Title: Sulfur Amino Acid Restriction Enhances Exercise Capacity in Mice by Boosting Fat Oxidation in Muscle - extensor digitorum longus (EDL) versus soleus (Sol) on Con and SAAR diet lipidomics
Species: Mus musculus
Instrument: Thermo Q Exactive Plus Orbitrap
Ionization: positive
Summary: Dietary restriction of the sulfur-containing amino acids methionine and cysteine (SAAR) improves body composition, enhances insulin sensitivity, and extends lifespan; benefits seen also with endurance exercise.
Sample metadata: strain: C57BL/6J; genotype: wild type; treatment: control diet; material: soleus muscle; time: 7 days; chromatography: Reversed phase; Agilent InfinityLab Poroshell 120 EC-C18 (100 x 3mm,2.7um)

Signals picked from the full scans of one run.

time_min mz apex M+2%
16.64 744.648 2.6e5 -
16.66 355.284 6.5e5 -
16.66 379.283 6.5e5 -
16.66 722.592 4.7e5 -
16.66 923.772 2.7e5 -
16.66 851.655 2.4e5 -
16.68 264.268 2.2e6 -
16.68 508.544 1.9e6 -
16.68 899.715 3.1e5 -
16.68 907.698 2.6e5 -
16.71 790.654 2.9e6 13
16.71 726.565 2.5e6 11
16.71 632.633 1.3e6 -
16.71 650.645 1.1e6 -
16.71 719.515 6.5e5 -
16.71 911.801 3.5e5 -
16.71 772.273 3.5e5 -
16.71 776.783 3.4e5 -
16.71 826.610 3.1e5 -
16.73 690.565 1.6e6 -
16.73 809.585 7.7e5 -
16.73 668.654 6.7e5 -
16.73 984.905 5.9e5 -
16.73 986.764 5.7e5 -
16.73 896.688 5.7e5 -
16.73 820.635 4.4e5 -
16.75 894.738 2.5e6 -
16.75 838.712 2.0e6 16
16.75 944.754 1.6e6 -
16.75 866.660 1.4e6 -
16.75 626.571 1.1e6 -
16.75 688.586 1.0e6 -
16.75 806.621 6.3e5 -
16.75 850.652 3.5e5 -
16.75 989.861 2.9e5 -
16.78 634.613 1.0e6 -
16.78 797.687 7.0e5 -
16.78 853.691 6.4e5 -
16.78 883.700 3.4e5 -
16.78 735.813 2.6e5 -
16.78 613.271 2.5e5 -
16.78 546.284 2.4e5 -
16.80 750.623 1.2e6 -
16.80 719.592 1.1e6 -
16.80 555.889 5.9e5 -
16.80 679.134 3.7e5 -
16.80 616.602 3.7e5 -
16.80 736.633 3.1e5 -
16.80 776.713 2.7e5 -
16.82 762.661 2.4e6 17
16.82 743.592 1.0e6 -
16.82 573.487 8.7e5 -
16.82 720.612 6.0e5 -
16.82 666.594 5.2e5 -
16.82 699.495 3.5e5 -
16.82 678.005 3.3e5 -
16.82 661.540 3.2e5 -
16.82 408.318 3.0e5 -
16.85 685.208 1.1e6 63
16.85 782.686 8.8e5 -
16.85 864.689 6.5e5 -
16.85 816.671 4.0e5 -
16.85 824.613 2.9e5 -
16.87 828.647 2.2e6 16
16.87 824.696 2.1e6 15
16.87 740.639 1.0e6 -
16.87 652.587 8.7e5 -
16.87 479.280 8.7e5 -
16.87 580.602 7.4e5 -
16.87 706.742 5.9e5 -
16.87 784.763 5.4e5 -
16.87 529.461 3.7e5 -
16.87 657.993 3.1e5 -
16.87 798.780 3.0e5 -
16.89 924.728 1.1e6 -
16.89 778.655 9.1e5 -
16.89 652.659 8.8e5 -
16.89 918.693 5.5e5 -
16.89 697.659 5.2e5 -
16.89 909.718 4.4e5 -
16.92 604.602 2.9e6 -
16.92 896.710 2.1e6 29
16.92 716.581 1.3e6 -
16.92 752.581 1.1e6 -
16.92 714.685 7.4e5 -
16.92 700.606 4.7e5 -
16.92 988.780 4.1e5 -
16.92 644.595 3.7e5 -
16.92 255.210 3.1e5 -
16.92 771.752 3.0e5 -
16.92 739.412 2.7e5 -
16.94 892.675 7.7e5 -
16.94 313.273 7.6e5 -
16.94 709.716 4.6e5 -
16.94 734.810 4.0e5 -
16.94 925.709 3.6e5 -
16.96 684.612 1.2e6 -
16.96 656.582 7.6e5 -
16.96 619.527 4.0e5 -
16.96 862.712 3.9e5 -
16.96 753.762 3.2e5 -
16.99 766.654 2.9e6 12
16.99 698.629 2.2e6 12
16.99 579.534 2.1e6 -
16.99 735.732 9.1e5 -
16.99 804.669 8.3e5 -
16.99 670.610 8.2e5 -
16.99 633.506 6.1e5 -
16.99 712.644 5.9e5 -
16.99 855.667 5.7e5 -
16.99 730.587 4.2e5 -
17.01 808.701 2.8e6 -
17.01 548.503 9.8e5 -
17.01 849.697 7.6e5 -
17.01 905.683 5.1e5 -
17.01 523.472 4.9e5 -
17.01 749.748 3.9e5 -
17.01 823.682 3.6e5 -
17.01 815.674 2.4e5 -
17.03 788.676 2.9e6 13
17.03 709.536 2.8e6 -
17.03 732.612 2.7e6 -
17.03 407.315 9.9e5 -
17.03 769.608 9.1e5 -
17.03 606.618 8.7e5 -
17.03 776.639 5.9e5 -
17.03 880.675 5.9e5 -
17.03 599.503 5.5e5 -
17.03 687.554 5.0e5 -
17.03 888.728 4.9e5 -
17.03 535.544 4.6e5 -
17.03 746.628 4.1e5 -
17.03 581.550 4.1e5 -
17.03 831.729 3.6e5 -
17.03 904.904 3.1e5 -
17.03 725.509 2.8e5 -
17.03 760.691 2.5e5 -
17.06 763.468 4.1e5 -
17.06 799.680 3.2e5 -
17.06 951.725 3.1e5 -
17.08 355.284 8.9e5 -
17.08 645.543 6.6e5 -
17.08 552.571 3.3e5 -
17.08 820.701 3.0e5 -
17.10 531.407 2.7e6 -
17.10 792.669 2.5e6 16
17.10 981.277 1.9e6 50
17.10 980.277 1.9e6 -
17.10 881.682 1.6e6 18
17.10 605.550 1.5e6 -
17.10 726.623 1.4e6 -
17.10 806.686 1.3e6 -
17.10 838.711 8.5e5 -
17.10 632.634 7.9e5 -
17.10 878.703 7.9e5 -
17.10 535.883 7.3e5 -
17.10 830.685 7.0e5 -
17.10 339.289 6.3e5 -
17.10 654.037 5.1e5 -
17.10 577.519 4.7e5 -
17.10 782.648 4.3e5 -
17.10 675.494 4.3e5 -
17.10 624.628 3.9e5 -
17.10 768.633 3.8e5 -
17.10 810.680 3.0e5 -
17.13 549.487 2.9e6 -
17.13 843.729 1.7e6 -
17.13 695.592 1.6e6 -
17.13 719.591 1.1e6 -
17.13 696.613 8.6e5 -
17.13 816.646 7.1e5 -
17.13 655.103 6.4e5 -
17.13 690.602 5.7e5 -
17.13 595.940 5.6e5 -
17.13 885.713 4.8e5 -
17.13 549.470 4.4e5 -
17.15 501.429 6.3e5 -
17.15 521.456 4.2e5 -
17.15 819.737 3.1e5 -
17.17 786.636 8.4e5 -
17.17 931.699 6.3e5 -
17.17 846.727 4.0e5 -
17.17 566.586 3.6e5 -
17.17 954.775 3.4e5 -
17.17 748.682 3.2e5 -
17.20 896.754 1.8e6 -
17.20 800.675 8.1e5 -
17.20 828.729 5.9e5 -
17.20 466.258 5.2e5 -
17.20 839.673 4.8e5 -
17.20 812.675 4.7e5 -
17.20 783.689 4.3e5 -
17.20 650.645 3.8e5 -
17.20 549.560 3.6e5 -
17.20 800.758 3.3e5 -
17.22 846.694 2.8e6 -
17.22 798.659 5.8e5 -
17.22 758.382 5.7e5 -
17.22 742.597 3.9e5 -
17.22 600.477 3.3e5 -
17.22 586.461 3.1e5 -
17.22 835.505 2.9e5 -
17.22 995.909 2.9e5 -
17.22 760.691 2.5e5 -
17.24 409.330 2.1e6 -
17.24 618.617 1.9e6 -
17.24 760.674 1.3e6 -
17.24 856.701 6.5e5 -
17.24 972.822 6.0e5 -
17.24 864.727 5.3e5 -
17.24 258.278 5.3e5 -
17.24 723.732 3.6e5 -
17.24 464.373 3.5e5 -
17.24 793.691 3.4e5 -
17.27 907.698 1.8e6 -
17.27 547.471 1.3e6 -
17.27 818.685 4.6e5 -
17.27 911.732 4.3e5 -
17.27 914.745 3.9e5 -
17.27 744.679 2.5e5 -
17.29 752.639 1.7e6 -
17.29 642.566 1.6e6 -
17.29 840.727 1.6e6 -
17.29 575.486 5.4e5 -
17.29 985.825 3.6e5 -
17.31 721.607 2.5e6 -
17.31 754.596 2.3e6 -
17.31 722.628 1.2e6 -
17.31 681.154 1.0e6 -
17.31 819.706 9.8e5 -
17.31 701.510 9.2e5 -
17.31 536.576 9.2e5 -
17.31 738.649 7.4e5 -
17.31 808.665 6.0e5 -
17.31 794.649 4.3e5 -
17.31 857.705 4.3e5 -
17.31 858.738 4.1e5 -
17.31 736.609 4.1e5 -
17.31 761.677 4.0e5 -
17.31 784.702 2.7e5 -
17.31 923.673 2.5e5 -
17.34 745.608 2.1e6 -
17.34 837.614 1.3e6 -
17.34 680.016 9.0e5 -
17.34 681.142 7.5e5 -
17.34 822.716 5.9e5 -
17.34 826.697 5.9e5 -
17.34 571.354 5.0e5 -
17.34 854.641 4.3e5 -
17.34 659.599 2.8e5 -
17.36 620.633 3.1e5 -
17.36 934.748 2.8e5 -
17.38 759.671 2.6e6 -
17.38 435.346 7.9e5 -
17.38 865.689 5.2e5 -
17.38 951.745 5.1e5 -
17.38 263.236 3.3e5 -
17.41 890.742 1.5e6 -
17.41 846.660 1.4e6 -
17.41 882.717 1.1e6 -
17.41 939.765 9.3e5 -
17.41 938.763 8.5e5 -
17.41 702.648 6.7e5 -
17.41 942.774 4.8e5 -
17.41 739.702 4.6e5 -
17.41 688.632 3.5e5 -
17.41 986.883 2.6e5 -
17.43 689.570 7.6e5 -
17.43 780.612 7.1e5 -
17.43 801.696 5.9e5 -
17.43 727.525 4.5e5 -
17.43 857.683 4.1e5 -
17.43 785.638 3.6e5 -
17.43 762.624 3.4e5 -
17.43 805.673 2.8e5 -
17.45 771.623 2.0e6 -
17.45 747.623 2.0e6 -
17.45 601.518 1.7e6 -
17.45 778.654 1.6e6 -
17.45 748.643 1.1e6 -
17.45 964.779 9.1e5 -
17.45 834.680 5.5e5 -
17.45 984.822 5.4e5 -
17.45 901.767 5.2e5 -
17.45 815.674 4.4e5 -
17.45 637.623 4.2e5 -
17.45 824.697 3.9e5 -
17.45 730.653 3.7e5 -
17.45 798.690 3.2e5 -
17.48 933.714 2.4e6 -
17.48 950.743 8.4e5 -
17.48 608.633 6.7e5 -
17.48 742.597 6.4e5 -
17.48 849.736 5.8e5 -
17.48 891.705 5.7e5 -
17.48 883.720 5.4e5 -
17.48 969.785 4.0e5 -
17.48 860.677 4.0e5 -
17.48 820.666 3.7e5 -
17.48 848.666 3.3e5 -
17.50 832.701 2.6e6 -
17.50 883.698 2.4e6 17
17.50 948.821 1.4e6 21
17.50 845.723 9.3e5 -
17.50 846.726 9.1e5 -
17.50 906.809 8.0e5 -
17.50 998.837 4.5e5 -
17.50 748.789 4.2e5 -
17.50 943.772 3.7e5 -
17.50 574.461 3.4e5 -
17.50 774.315 2.8e5 -
17.52 737.748 8.6e5 -
17.52 758.618 3.6e5 -
17.52 922.725 3.3e5 -
17.55 827.711 2.3e6 -
17.55 934.801 8.6e5 -
17.55 737.567 8.4e5 -
17.55 976.759 5.6e5 -
17.55 931.812 4.2e5 -
17.55 794.685 3.3e5 -
17.55 751.763 3.2e5 -
17.55 602.493 3.1e5 -
17.55 490.388 2.5e5 -
17.57 766.534 2.5e6 -
17.57 816.706 2.1e6 -
17.57 814.690 1.5e6 -
17.57 916.759 1.3e6 -
17.57 760.644 1.1e6 -
17.57 623.367 8.4e5 -
17.57 778.534 7.6e5 -
17.57 780.550 5.9e5 -
17.57 523.471 4.9e5 -
17.57 797.638 4.9e5 -
17.57 590.493 4.5e5 -
17.57 920.790 2.6e5 -
17.59 850.712 1.4e6 -
17.59 642.602 1.4e6 -
17.59 607.565 9.7e5 -
17.59 752.518 7.7e5 -
17.59 724.488 7.6e5 -
17.59 699.552 4.3e5 -
17.59 698.628 3.7e5 -
17.59 784.701 2.6e5 -
17.61 712.644 2.5e6 -
17.61 974.837 2.3e6 -
17.61 812.733 2.0e6 15
17.61 986.837 1.7e6 -
17.61 648.607 1.4e6 -
17.61 908.733 1.4e6 -
17.61 960.821 1.3e6 -
17.61 744.612 1.1e6 -
17.61 661.536 1.1e6 -
17.61 634.649 8.4e5 -
17.61 728.640 7.0e5 -
17.61 875.750 6.4e5 -
17.61 930.810 6.3e5 -
17.61 908.772 5.8e5 -
17.61 945.786 5.6e5 -
17.61 818.734 5.5e5 -
17.61 271.241 5.5e5 -
17.61 866.743 5.0e5 -
17.61 946.805 4.2e5 -
17.61 824.654 4.0e5 -
17.61 976.816 4.0e5 -
17.61 563.575 3.3e5 -
17.61 591.497 3.0e5 -
17.64 854.730 1.6e6 -
17.64 551.503 1.5e6 -
17.64 532.410 1.0e6 -
17.64 841.690 9.1e5 -
17.64 925.688 5.8e5 -
17.64 927.775 4.0e5 -
17.64 982.842 3.2e5 -
17.64 580.602 3.2e5 -
17.64 795.706 3.2e5 -
17.64 802.654 3.1e5 -
17.64 917.720 3.1e5 -
17.66 952.758 2.0e6 -
17.66 521.456 3.6e5 -
17.68 876.764 2.5e6 -
17.68 824.732 6.0e5 -
17.68 577.503 5.7e5 -
17.68 703.526 3.6e5 -
17.68 841.727 3.6e5 -
17.68 313.273 2.9e5 -
17.71 723.623 2.4e6 -
17.71 821.722 2.1e6 -
17.71 747.623 1.8e6 -
17.71 908.826 1.1e6 -
17.71 854.745 8.6e5 -
17.71 665.570 7.1e5 -
17.71 796.665 5.0e5 -
17.71 681.483 4.6e5 -
17.71 792.670 4.4e5 -
17.71 718.644 3.6e5 -
17.71 624.639 2.8e5 -
17.73 754.655 1.9e6 -
17.73 867.705 1.8e6 -
17.73 892.759 1.7e6 -
17.73 932.825 1.7e6 -
